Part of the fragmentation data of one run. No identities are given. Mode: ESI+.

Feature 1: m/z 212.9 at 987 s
79.6 : 9;
89.6 : 8;
95.5 : 12;
110.4 : 9;
115.3 : 14;
118.3 : 10;
127.2 : 6;
132.2 : 6;
142.2 : 12;
144.1 : 15;
155.1 : 7;
163.0 : 9;
167.0 : 8;
168.0 : 8;
169.0 : 58;
170.0 : 53;
197.9 : 27;
212.9 : 100

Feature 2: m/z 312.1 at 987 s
105.4 : 2;
116.3 : 3;
120.3 : 4;
130.2 : 12;
145.1 : 3;
158.1 : 7;
159.1 : 51;
160.1 : 8;
172.0 : 45;
173.0 : 4;
182.9 : 3;
183.9 : 4;
185.9 : 3;
197.9 : 5;
199.9 : 2;
312.1 : 100

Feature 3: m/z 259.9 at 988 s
69.7 : 9;
83.6 : 10;
104.4 : 8;
105.4 : 8;
105.6 : 8;
120.3 : 8;
133.2 : 8;
137.0 : 11;
146.1 : 17;
147.1 : 20;
154.9 : 9;
175.0 : 22;
176.0 : 12;
187.9 : 16;
188.9 : 8;
194.8 : 10;
200.9 : 10;
259.9 : 100

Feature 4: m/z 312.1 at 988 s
92.5 : 1;
120.3 : 1;
130.2 : 11;
143.2 : 2;
144.1 : 3;
144.2 : 2;
145.1 : 3;
158.1 : 6;
159.1 : 42;
160.1 : 5;
172.0 : 43;
173.0 : 6;
182.9 : 2;
183.9 : 6;
186.0 : 5;
197.9 : 3;
199.9 : 2;
312.1 : 100

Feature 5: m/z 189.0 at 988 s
65.7 : 11;
77.6 : 12;
89.5 : 11;
91.5 : 11;
106.4 : 9;
109.9 : 8;
116.3 : 6;
117.3 : 9;
118.3 : 9;
118.3 : 22;
129.2 : 9;
142.2 : 6;
143.2 : 14;
149.1 : 7;
151.6 : 8;
169.0 : 16;
171.0 : 38;
189.0 : 100

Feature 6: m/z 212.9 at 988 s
81.5 : 15;
93.5 : 40;
94.5 : 17;
98.5 : 17;
114.4 : 11;
117.2 : 13;
117.3 : 14;
118.3 : 10;
140.1 : 12;
144.2 : 11;
167.0 : 12;
169.0 : 70;
170.0 : 67;
171.0 : 25;
197.9 : 42;
198.9 : 13;
212.8 : 6;
212.9 : 100

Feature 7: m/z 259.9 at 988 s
91.5 : 6;
93.5 : 7;
105.4 : 7;
105.4 : 6;
111.4 : 5;
119.2 : 7;
133.2 : 9;
143.0 : 9;
146.1 : 24;
147.1 : 17;
154.1 : 6;
162.9 : 6;
165.1 : 7;
175.0 : 15;
177.0 : 6;
187.9 : 13;
190.9 : 5;
259.9 : 100

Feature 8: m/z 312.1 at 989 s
97.5 : 1;
120.3 : 4;
130.2 : 7;
131.2 : 1;
144.1 : 2;
145.1 : 2;
158.1 : 3;
159.1 : 32;
160.1 : 3;
172.0 : 27;
173.0 : 4;
182.9 : 1;
183.9 : 5;
184.9 : 1;
185.9 : 5;
197.9 : 2;
199.9 : 1;
312.1 : 100

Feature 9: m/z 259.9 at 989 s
55.8 : 8;
81.5 : 8;
86.5 : 8;
86.6 : 11;
92.5 : 6;
99.5 : 11;
119.3 : 7;
129.2 : 10;
146.1 : 34;
147.1 : 13;
148.1 : 6;
167.0 : 8;
175.0 : 21;
184.0 : 6;
186.9 : 7;
187.9 : 14;
205.4 : 10;
259.9 : 100

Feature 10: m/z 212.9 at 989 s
61.8 : 12;
118.3 : 10;
129.2 : 7;
130.2 : 11;
137.1 : 12;
143.8 : 7;
144.1 : 5;
144.2 : 10;
145.1 : 8;
154.1 : 13;
159.1 : 8;
169.0 : 90;
170.0 : 48;
171.0 : 16;
197.9 : 50;
198.9 : 9;
212.9 : 100

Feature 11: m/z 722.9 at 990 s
55.8 : 4;
57.8 : 8;
69.7 : 4;
71.7 : 5;
81.6 : 7;
83.6 : 10;
85.6 : 5;
93.5 : 6;
95.5 : 6;
97.5 : 5;
109.4 : 6;
191.0 : 5;
265.0 : 5;
280.0 : 5;
578.6 : 100;
579.6 : 51;
580.6 : 11;
686.3 : 5

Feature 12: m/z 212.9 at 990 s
74.7 : 16;
103.4 : 11;
115.3 : 5;
117.3 : 17;
118.3 : 11;
141.0 : 6;
144.2 : 21;
155.1 : 22;
156.1 : 13;
169.0 : 44;
170.0 : 5;
170.0 : 68;
171.0 : 10;
180.9 : 6;
197.9 : 12;
198.9 : 11;
212.9 : 100

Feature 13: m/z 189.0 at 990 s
55.8 : 3;
65.7 : 4;
69.7 : 3;
79.6 : 3;
80.6 : 4;
86.5 : 5;
89.5 : 3;
91.5 : 14;
97.5 : 3;
103.4 : 3;
115.3 : 3;
116.3 : 8;
117.3 : 10;
118.3 : 15;
154.1 : 3;
169.0 : 3;
171.0 : 25;
188.9 : 100

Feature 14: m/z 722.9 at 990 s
55.8 : 9;
67.7 : 4;
69.7 : 19;
73.7 : 4;
79.6 : 5;
81.6 : 18;
83.6 : 12;
93.5 : 15;
95.5 : 13;
97.5 : 5;
107.4 : 7;
149.2 : 5;
162.9 : 5;
237.0 : 5;
311.1 : 10;
578.6 : 100;
579.6 : 35;
580.6 : 9

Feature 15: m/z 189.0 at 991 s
83.6 : 5;
86.6 : 4;
89.5 : 4;
103.4 : 3;
105.4 : 3;
117.3 : 5;
118.3 : 8;
130.2 : 4;
142.2 : 6;
143.1 : 5;
143.2 : 9;
145.1 : 3;
149.1 : 4;
162.0 : 3;
169.0 : 4;
171.0 : 34;
172.0 : 7;
189.0 : 100

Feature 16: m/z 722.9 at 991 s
55.8 : 7;
55.8 : 6;
67.7 : 7;
69.7 : 15;
79.6 : 9;
81.6 : 14;
83.6 : 5;
83.6 : 13;
95.5 : 17;
97.5 : 7;
98.5 : 6;
124.2 : 11;
237.0 : 10;
280.0 : 9;
282.1 : 5;
311.1 : 6;
578.6 : 100;
579.6 : 49

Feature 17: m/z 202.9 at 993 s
54.8 : 12;
77.6 : 8;
85.5 : 8;
105.4 : 5;
119.3 : 12;
128.2 : 13;
129.2 : 7;
130.2 : 9;
143.2 : 7;
155.1 : 12;
183.9 : 5;
184.9 : 100;
185.8 : 4;
185.9 : 17;
202.9 : 22

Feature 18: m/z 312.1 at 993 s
65.7 : 9;
74.7 : 3;
77.6 : 4;
91.5 : 100;
117.3 : 3;
120.3 : 6;
121.3 : 4;
149.1 : 21;
154.1 : 4;
158.0 : 4;
159.1 : 26;
160.1 : 4;
172.0 : 22;
183.9 : 7;
185.9 : 5;
281.5 : 4;
312.1 : 41

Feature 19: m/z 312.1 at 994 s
65.7 : 7;
91.5 : 100;
92.5 : 3;
120.3 : 5;
130.2 : 4;
144.1 : 3;
145.1 : 4;
149.1 : 21;
159.1 : 7;
172.0 : 19;
211.9 : 3;
312.1 : 22

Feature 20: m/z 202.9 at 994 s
58.8 : 11;
68.7 : 5;
77.6 : 10;
91.5 : 5;
98.4 : 7;
103.4 : 7;
116.3 : 6;
120.3 : 8;
130.2 : 12;
140.2 : 11;
157.1 : 12;
158.1 : 6;
167.0 : 6;
173.0 : 5;
183.9 : 6;
184.9 : 100;
185.9 : 13;
202.9 : 27

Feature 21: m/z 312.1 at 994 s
65.7 : 4;
91.5 : 100;
121.3 : 4;
149.1 : 25;
159.1 : 4;
172.0 : 10;
186.0 : 4;
312.1 : 16

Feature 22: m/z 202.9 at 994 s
51.8 : 5;
62.8 : 14;
77.6 : 8;
92.0 : 9;
94.4 : 5;
103.4 : 7;
105.4 : 4;
111.4 : 7;
117.3 : 7;
127.2 : 11;
130.2 : 23;
143.2 : 6;
156.1 : 5;
183.9 : 7;
184.9 : 100;
202.9 : 40

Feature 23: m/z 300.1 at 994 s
88.5 : 14;
116.3 : 9;
129.2 : 11;
130.2 : 36;
131.2 : 8;
149.2 : 8;
159.1 : 100;
160.1 : 8;
171.9 : 5;
172.0 : 81;
179.1 : 10;
300.1 : 92

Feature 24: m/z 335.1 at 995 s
59.7 : 11;
67.7 : 10;
70.7 : 12;
91.5 : 21;
129.3 : 14;
136.2 : 14;
161.9 : 16;
177.0 : 14;
179.0 : 11;
182.9 : 10;
185.0 : 13;
193.8 : 14;
197.9 : 10;
247.8 : 19;
253.9 : 14;
266.9 : 10;
290.9 : 10;
335.1 : 100

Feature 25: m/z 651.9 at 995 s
71.7 : 4;
91.5 : 4;
91.5 : 4;
115.2 : 4;
123.3 : 4;
145.0 : 6;
147.0 : 4;
335.1 : 100;
336.1 : 24;
357.3 : 4;
416.0 : 4;
509.3 : 10;
568.2 : 3

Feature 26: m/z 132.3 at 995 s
56.8 : 11;
57.2 : 4;
57.8 : 10;
59.8 : 4;
61.7 : 7;
69.7 : 13;
70.7 : 12;
71.7 : 12;
73.7 : 5;
86.6 : 7;
86.6 : 3;
86.6 : 100;
87.6 : 6;
132.1 : 11;
132.3 : 7

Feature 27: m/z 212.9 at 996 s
99.7 : 6;
126.1 : 13;
128.2 : 10;
130.2 : 10;
135.2 : 18;
140.1 : 24;
144.2 : 10;
145.2 : 13;
153.1 : 7;
155.1 : 9;
168.0 : 13;
169.0 : 44;
170.0 : 53;
193.9 : 14;
197.9 : 25;
198.9 : 12;
212.9 : 100;
212.9 : 13

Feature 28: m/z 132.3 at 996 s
57.7 : 6;
69.7 : 23;
86.6 : 100;
87.6 : 19;
91.5 : 9

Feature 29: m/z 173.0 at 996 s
67.7 : 8;
77.6 : 3;
81.6 : 2;
83.6 : 5;
88.6 : 2;
95.5 : 3;
103.4 : 5;
109.4 : 12;
113.3 : 3;
119.3 : 2;
131.2 : 3;
144.1 : 2;
144.2 : 3;
145.1 : 3;
169.0 : 3;
171.0 : 4;
171.2 : 3;
173.0 : 100

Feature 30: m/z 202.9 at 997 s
105.4 : 12;
118.3 : 6;
129.2 : 5;
131.2 : 7;
156.1 : 5;
158.1 : 7;
182.9 : 7;
184.9 : 4;
184.9 : 100;
185.9 : 14;
186.9 : 4;
202.9 : 18

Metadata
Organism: Pseudomonas aeruginosa
Acquired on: timsTOF Pro
Preparation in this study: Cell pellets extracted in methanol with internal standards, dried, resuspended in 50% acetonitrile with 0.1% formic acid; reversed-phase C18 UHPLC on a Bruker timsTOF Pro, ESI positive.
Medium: LB medium
Material: bacterial cell pellet
Extract: methanol
Strain: isolate MHH16050
Method: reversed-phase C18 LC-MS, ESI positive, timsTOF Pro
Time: grown to OD600 about 2
Dataset: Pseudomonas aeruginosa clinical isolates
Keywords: Pseudomonas aeruginosa
Accession: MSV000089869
